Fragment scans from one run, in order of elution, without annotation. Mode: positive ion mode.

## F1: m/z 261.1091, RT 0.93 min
(128.8875,8)
(139.5293,18)
(261.1067,100)

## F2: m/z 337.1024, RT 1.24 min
(159.4413,1)
(337.1039,100)

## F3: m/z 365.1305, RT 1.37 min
(322.9644,6)
(347.2815,10)
(365.1296,100)

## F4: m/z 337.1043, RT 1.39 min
(142.8227,8)
(337.1026,100)

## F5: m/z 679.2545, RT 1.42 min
(106.0267,5)
(229.0448,5)
(244.1063,4)
(337.0795,22)
(337.1089,33)
(338.0169,5)
(338.1058,9)
(343.1484,3)
(364.9907,5)
(365.0369,4)
(365.1367,100)
(366.1450,19)
(368.1597,4)
(392.0717,4)

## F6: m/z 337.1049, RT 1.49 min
(111.5365,7)
(337.1033,100)

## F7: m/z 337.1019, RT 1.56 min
(216.1699,5)
(295.7909,5)
(337.0995,100)

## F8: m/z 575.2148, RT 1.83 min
(233.0181,16)
(259.1027,11)
(261.0602,14)
(261.1174,15)
(335.1617,17)
(337.0414,14)
(337.0773,26)
(337.1119,100)
(338.0900,34)
(357.2213,16)
(365.1337,60)
(365.7363,11)
(366.1233,24)
(407.1381,12)

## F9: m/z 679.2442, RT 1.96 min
(163.0880,4)
(317.1385,3)
(337.0521,5)
(337.1050,42)
(337.1592,5)
(338.1096,9)
(339.1142,3)
(364.9487,4)
(365.0222,3)
(365.0518,4)
(365.1306,100)
(366.1319,14)
(486.0819,3)
(555.2233,3)

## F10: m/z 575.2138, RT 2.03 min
(233.0423,10)
(262.1013,8)
(263.1346,10)
(269.0064,13)
(313.0500,7)
(337.0916,50)
(337.1898,12)
(339.1032,12)
(346.1496,11)
(365.1350,100)
(365.9587,7)
(366.1307,18)
(366.1565,12)
(367.1327,8)

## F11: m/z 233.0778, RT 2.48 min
(90.4469,100)
(131.7172,40)
(206.8677,40)

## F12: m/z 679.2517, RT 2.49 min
(143.1796,3)
(337.0084,3)
(337.0380,5)
(337.1024,54)
(338.0829,6)
(338.1063,9)
(339.0789,3)
(339.1020,2)
(365.1388,100)
(365.9929,3)
(366.1379,29)
(367.1504,4)
(368.1549,2)
(485.0870,3)

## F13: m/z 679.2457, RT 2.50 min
(162.1769,3)
(163.0823,2)
(335.1562,2)
(337.0675,8)
(337.1026,65)
(338.1025,13)
(339.0997,2)
(364.8976,3)
(365.0406,5)
(365.1361,100)
(366.0190,2)
(366.1408,26)
(367.1454,10)
(506.5993,2)

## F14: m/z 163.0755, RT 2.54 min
(105.0317,64)
(106.0349,12)
(163.0775,100)

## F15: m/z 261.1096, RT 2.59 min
(225.0399,9)
(241.1466,11)
(261.1065,100)

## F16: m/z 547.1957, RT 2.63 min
(233.0757,11)
(234.0733,4)
(261.0832,2)
(288.0007,2)
(313.0748,3)
(335.1198,2)
(337.1051,100)
(338.0435,4)
(338.1081,19)
(339.0886,4)
(365.1192,2)
(422.0240,2)
(528.0734,2)
(544.8659,2)

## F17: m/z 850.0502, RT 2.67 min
(232.9348,12)
(243.9465,15)
(373.0804,12)
(391.8775,12)
(421.9561,15)
(447.0259,12)
(499.1153,12)
(537.1691,13)
(636.3131,16)
(675.9289,12)
(808.0038,100)
(808.9510,14)
(809.0085,17)
(850.0443,47)

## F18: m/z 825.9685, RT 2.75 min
(250.8730,10)
(268.8525,10)
(288.0269,11)
(319.9397,14)
(329.9055,12)
(335.9113,12)
(344.9662,9)
(355.8374,17)
(357.8953,15)
(490.9000,16)
(693.9527,18)
(711.9562,14)
(733.2011,10)
(825.9804,100)

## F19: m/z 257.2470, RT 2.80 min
(84.0824,16)
(89.0497,17)
(97.1044,19)
(117.0782,6)
(125.0927,19)
(163.0796,21)
(220.2122,14)
(235.0809,9)
(239.2182,16)
(257.2498,100)

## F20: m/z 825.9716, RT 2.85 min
(228.9015,15)
(245.8986,18)
(266.8870,26)
(326.1140,14)
(337.9131,15)
(437.1050,14)
(470.8929,15)
(508.9515,12)
(581.9500,22)
(595.0760,14)
(693.9274,17)
(821.6315,15)
(821.9375,17)
(825.9661,100)

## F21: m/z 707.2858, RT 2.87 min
(160.9731,8)
(249.0321,7)
(267.0260,9)
(313.2152,9)
(365.1414,100)
(366.1347,30)
(395.0546,6)
(407.0348,8)
(407.0873,13)
(408.0531,8)
(408.9253,9)
(409.0508,28)
(410.0322,7)
(411.0405,8)

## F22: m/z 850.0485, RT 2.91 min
(228.9101,30)
(233.0672,38)
(286.8630,26)
(319.2102,26)
(365.9758,32)
(543.9710,32)
(544.9269,27)
(560.1077,26)
(675.9712,30)
(807.7310,34)
(807.9422,37)
(808.0030,100)
(808.9529,43)
(810.0098,34)

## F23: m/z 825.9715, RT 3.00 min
(199.0582,19)
(256.9265,18)
(267.0438,15)
(282.9019,15)
(283.0522,15)
(326.9210,14)
(353.9090,15)
(357.8987,20)
(406.8804,15)
(455.0059,14)
(465.9247,23)
(526.9954,14)
(581.9347,23)
(825.9805,100)

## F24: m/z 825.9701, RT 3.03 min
(228.8873,29)
(263.9056,21)
(265.8835,25)
(268.9227,23)
(335.9126,20)
(337.0924,39)
(339.8831,20)
(370.9941,29)
(581.9348,45)
(675.9824,20)
(678.1690,20)
(693.9451,22)
(695.9391,25)
(825.9624,100)

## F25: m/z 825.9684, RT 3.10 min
(163.0743,14)
(297.9036,9)
(333.1243,11)
(337.0946,9)
(355.2291,12)
(375.9062,9)
(384.9577,9)
(419.9187,11)
(449.9182,12)
(493.1030,10)
(567.1833,11)
(657.9474,11)
(693.9384,17)
(825.9667,100)

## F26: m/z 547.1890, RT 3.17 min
(199.9604,3)
(229.9259,2)
(233.0712,13)
(267.1473,2)
(286.0621,3)
(319.0759,2)
(321.9200,2)
(336.9989,2)
(337.1032,100)
(337.6679,2)
(338.1097,35)
(339.1135,5)
(368.0339,2)
(529.1456,2)

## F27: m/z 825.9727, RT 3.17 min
(230.8725,16)
(245.9009,26)
(246.8804,23)
(247.8992,24)
(263.8998,28)
(275.1014,16)
(337.8948,16)
(365.1075,18)
(371.0674,23)
(409.2085,18)
(532.9094,18)
(560.9065,20)
(581.9335,17)
(825.9615,100)

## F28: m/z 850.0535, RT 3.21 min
(228.8354,21)
(276.9453,17)
(319.9304,19)
(338.9252,20)
(359.9391,24)
(472.9364,20)
(595.3087,21)
(635.9581,19)
(648.3176,24)
(807.8655,26)
(807.9682,100)
(808.0110,68)
(808.9820,37)
(850.0460,41)

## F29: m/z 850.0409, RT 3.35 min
(173.9991,25)
(206.9839,18)
(248.9195,20)
(258.9726,19)
(295.0022,18)
(317.9412,24)
(379.0273,17)
(471.9571,24)
(512.7493,20)
(583.9720,26)
(675.9849,29)
(807.9288,49)
(807.9968,100)
(809.0140,45)

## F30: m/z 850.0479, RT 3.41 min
(164.9690,16)
(234.9531,16)
(236.9637,11)
(337.1028,12)
(434.9465,13)
(479.0580,16)
(518.1687,14)
(523.9819,20)
(532.0621,11)
(583.9701,15)
(807.9063,14)
(807.9963,100)
(808.9818,13)
(809.0204,24)

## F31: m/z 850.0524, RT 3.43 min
(227.9118,18)
(311.0764,17)
(313.1923,20)
(320.9477,19)
(339.9459,27)
(543.9221,17)
(630.9229,17)
(637.3246,18)
(655.9829,23)
(675.8807,16)
(675.9647,32)
(807.9950,100)
(808.9953,36)
(850.0606,62)

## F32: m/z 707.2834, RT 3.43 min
(285.0690,7)
(325.0294,5)
(337.1114,20)
(365.0634,5)
(365.1383,100)
(366.1022,10)
(366.1413,23)
(367.1396,9)
(391.0609,6)
(392.0912,5)
(408.0459,5)
(409.0457,21)
(410.0688,7)
(634.2560,5)

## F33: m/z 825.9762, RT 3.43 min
(160.9828,79)
(243.9271,75)
(263.1274,71)
(337.8775,100)
(347.1825,63)
(353.4236,98)
(407.9038,92)
(411.0437,90)
(429.8943,100)
(469.9011,68)
(511.0843,79)
(550.9450,90)
(581.9530,98)
(740.0976,81)

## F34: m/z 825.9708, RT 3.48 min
(180.9263,17)
(244.8895,26)
(245.9008,25)
(266.8841,17)
(335.8992,22)
(337.1042,21)
(341.9214,18)
(449.8597,17)
(470.8969,19)
(485.0120,17)
(490.9235,23)
(584.9332,24)
(693.9474,23)
(825.9685,100)

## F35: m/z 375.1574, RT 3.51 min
(90.9917,7)
(149.0295,32)
(149.0572,100)
(150.0655,35)
(192.9794,16)
(195.1165,15)
(243.0624,18)
(253.0247,22)
(273.0040,22)
(278.0985,7)
(311.1935,13)
(329.7794,6)
(349.7693,6)
(373.2318,12)

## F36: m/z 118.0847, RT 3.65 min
(118.0481,14)
(118.0859,100)

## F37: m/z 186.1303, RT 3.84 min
(103.0577,15)
(115.8374,7)
(127.0972,26)
(139.0732,24)
(145.1041,16)
(163.0783,18)
(163.1158,85)
(180.0224,18)
(181.0768,20)
(181.1279,22)
(182.1037,4)
(186.1317,100)

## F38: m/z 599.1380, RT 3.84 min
(178.9927,13)
(197.0052,13)
(267.0293,13)
(285.0369,14)
(337.0958,17)
(351.8687,11)
(365.1335,25)
(371.0799,22)
(406.9969,14)
(407.0587,100)
(408.0661,14)
(409.0421,20)
(410.0510,11)
(427.0750,13)

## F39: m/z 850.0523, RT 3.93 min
(230.9342,14)
(246.9386,16)
(275.9341,14)
(318.8774,18)
(387.8871,17)
(407.0208,15)
(505.2963,14)
(535.9313,13)
(536.9942,15)
(563.9194,14)
(675.9834,22)
(696.1223,15)
(808.0034,100)
(809.0095,21)

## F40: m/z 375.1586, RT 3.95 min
(149.0604,100)
(192.0133,7)
(226.8602,17)
(295.1787,25)
(313.1142,24)
(314.2113,14)
(331.2141,27)
(339.2059,13)

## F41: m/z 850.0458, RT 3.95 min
(239.9760,15)
(248.9133,19)
(365.1255,26)
(543.9056,15)
(610.2440,15)
(637.3430,14)
(655.9584,19)
(675.7935,14)
(675.9929,27)
(797.1105,13)
(807.9310,33)
(807.9988,100)
(808.9905,15)
(850.0513,28)

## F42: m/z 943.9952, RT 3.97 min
(285.0589,18)
(337.1070,14)
(375.0184,11)
(392.9816,10)
(485.0179,11)
(491.0367,15)
(491.1555,13)
(512.9716,18)
(525.0375,16)
(536.0459,13)
(576.2908,17)
(581.4028,12)
(771.0561,17)
(944.0036,100)

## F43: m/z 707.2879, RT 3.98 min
(160.9971,5)
(285.0596,8)
(335.0351,5)
(337.0701,5)
(337.1076,5)
(365.0705,6)
(365.1368,100)
(366.1205,14)
(366.1425,19)
(407.0572,6)
(408.0252,6)
(409.0508,14)
(410.0616,5)
(411.0518,7)

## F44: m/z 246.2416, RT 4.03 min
(102.0975,100)
(117.0674,63)
(122.0498,24)
(176.0284,29)
(196.9183,24)
(228.2456,84)
(243.0924,31)

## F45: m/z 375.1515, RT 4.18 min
(105.0284,50)
(149.0274,17)
(149.0596,100)
(174.0076,14)
(195.1288,27)
(227.0232,21)
(267.0532,13)
(273.1522,19)
(296.0758,20)
(315.1217,18)
(331.2169,11)
(337.0156,15)
(352.8558,9)
(367.2310,18)

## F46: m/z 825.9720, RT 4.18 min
(233.0784,15)
(261.8921,17)
(264.8887,19)
(265.8984,15)
(285.0690,17)
(337.1080,18)
(337.8695,22)
(341.0924,19)
(358.8883,13)
(448.8534,15)
(469.8915,20)
(581.9503,14)
(764.2241,13)
(825.9695,100)

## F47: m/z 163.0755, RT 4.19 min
(77.0221,8)
(86.1017,6)
(105.0331,77)
(163.0732,100)

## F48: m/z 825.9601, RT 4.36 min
(245.8950,17)
(337.1135,14)
(359.8816,13)
(365.1258,19)
(409.0737,16)
(492.0849,17)
(528.9456,13)
(547.1644,17)
(565.9718,20)
(579.9462,16)
(581.2158,14)
(665.2685,13)
(693.9278,15)
(825.9581,100)

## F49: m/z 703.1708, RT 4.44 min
(149.0561,15)
(160.9901,11)
(243.0957,14)
(343.1410,13)
(344.1613,20)
(361.1634,13)
(365.1353,100)
(389.0525,26)
(407.0565,70)
(408.0059,11)
(408.0628,10)
(409.0640,20)
(525.1910,10)
(667.3223,10)

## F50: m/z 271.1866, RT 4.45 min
(95.0810,4)
(105.0286,5)
(139.1431,11)
(149.0549,10)
(150.0758,16)
(190.1546,4)
(193.1260,6)
(211.0923,9)
(229.2188,11)
(255.1156,9)
(263.0680,7)
(269.0321,10)
(271.1848,100)

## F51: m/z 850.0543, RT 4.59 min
(105.0273,16)
(173.9808,17)
(243.9317,18)
(285.0532,18)
(319.9319,20)
(475.0185,22)
(523.9571,16)
(595.3259,17)
(637.3252,21)
(675.9598,18)
(807.8564,24)
(807.9975,100)
(848.3013,16)
(850.0600,52)

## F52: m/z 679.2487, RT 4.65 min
(195.0737,1)
(312.0674,1)
(337.0502,7)
(337.1053,59)
(338.1087,14)
(339.1067,2)
(364.9249,1)
(365.0427,2)
(365.1341,100)
(366.0583,2)
(366.1407,24)
(367.1425,4)
(391.0857,1)
(561.1149,1)

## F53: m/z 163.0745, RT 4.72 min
(104.9812,6)
(105.0107,5)
(105.0326,46)
(138.0215,6)
(163.0777,100)

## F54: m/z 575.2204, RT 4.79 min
(233.0713,5)
(235.0825,5)
(261.1160,12)
(262.0951,7)
(337.1053,52)
(338.1124,8)
(338.9009,5)
(339.2177,4)
(353.2470,6)
(365.0678,10)
(365.1361,100)
(366.1380,34)
(367.1157,5)
(497.0130,4)

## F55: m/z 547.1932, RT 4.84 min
(233.0789,14)
(234.0857,3)
(337.1044,100)
(338.0193,1)
(338.0503,1)
(338.1078,23)
(339.1055,2)

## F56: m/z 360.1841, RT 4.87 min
(105.0355,18)
(107.0048,8)
(163.0753,100)
(163.8755,2)
(164.0816,26)
(178.0904,7)
(214.9603,8)
(221.1114,5)
(222.1141,5)
(258.2523,3)
(272.0991,8)
(339.1749,6)

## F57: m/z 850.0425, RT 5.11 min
(164.9401,19)
(179.0238,18)
(254.9614,16)
(261.1143,12)
(338.0988,20)
(361.0745,15)
(404.7548,12)
(460.9941,20)
(584.0003,19)
(637.3478,20)
(807.9104,27)
(808.0079,100)
(808.9990,25)
(850.0356,32)

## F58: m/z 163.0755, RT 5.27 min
(105.0278,12)
(106.0171,3)
(107.0487,3)
(117.9180,1)
(163.0730,100)

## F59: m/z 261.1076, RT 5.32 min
(116.1119,45)
(117.0200,45)
(138.0742,43)
(173.0422,100)
(220.8260,43)

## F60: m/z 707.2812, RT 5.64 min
(149.0973,4)
(285.0841,4)
(337.1086,14)
(365.0228,6)
(365.1360,100)
(366.0835,5)
(366.1284,12)
(367.1507,5)
(368.4375,4)
(369.1727,4)
(391.0325,6)
(411.0594,6)
(423.1472,4)
(435.0914,4)

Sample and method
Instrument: maXis
Study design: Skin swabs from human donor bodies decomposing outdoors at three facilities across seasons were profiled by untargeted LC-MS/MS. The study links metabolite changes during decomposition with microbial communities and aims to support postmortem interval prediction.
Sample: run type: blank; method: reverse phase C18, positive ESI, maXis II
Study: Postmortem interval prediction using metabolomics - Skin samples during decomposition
